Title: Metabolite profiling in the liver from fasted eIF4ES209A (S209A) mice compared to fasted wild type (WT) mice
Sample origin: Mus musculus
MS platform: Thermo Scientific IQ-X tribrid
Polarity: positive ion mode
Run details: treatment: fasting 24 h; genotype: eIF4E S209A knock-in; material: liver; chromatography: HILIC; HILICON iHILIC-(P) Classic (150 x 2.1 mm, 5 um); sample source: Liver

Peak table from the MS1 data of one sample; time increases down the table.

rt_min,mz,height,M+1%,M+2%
8.25,248.163,2.4e4,-,-
8.28,195.003,3.7e5,-,-
8.28,247.129,1.1e5,-,-
8.28,188.055,1.0e5,-,-
8.28,367.017,1.0e5,-,-
8.28,339.177,6.6e4,-,-
8.28,227.065,3.6e4,-,-
8.28,558.818,2.9e4,-,-
8.28,125.107,2.8e4,-,-
8.28,235.093,2.7e4,-,-
8.28,250.093,2.5e4,-,-
8.28,442.186,2.4e4,-,-
8.31,457.169,2.4e5,19,-
8.31,347.157,1.6e5,-,-
8.31,270.098,1.0e5,-,-
8.31,302.064,9.7e4,-,-
8.31,519.039,7.1e4,-,-
8.31,408.235,6.9e4,-,-
8.31,142.050,6.1e4,-,-
8.31,138.066,4.4e4,-,-
8.31,288.119,3.6e4,-,-
8.31,835.418,3.2e4,-,-
8.31,206.079,3.1e4,-,-
8.31,835.305,2.9e4,-,-
8.31,147.083,2.4e4,-,-
8.33,292.139,6.1e4,-,-
8.33,407.162,3.3e4,-,-
8.33,290.124,2.8e4,-,-
8.36,276.119,2.9e5,12,-
8.36,384.133,1.6e5,-,-
8.36,336.141,8.0e4,-,-
8.36,255.065,6.4e4,-,-
8.36,671.061,6.2e4,-,-
8.36,347.026,5.3e4,-,-
8.36,351.213,4.2e4,-,-
8.36,308.134,4.1e4,-,-
8.36,313.116,3.3e4,-,-
8.36,751.975,3.0e4,-,-
8.36,452.134,2.7e4,-,-
8.36,297.160,2.4e4,-,-
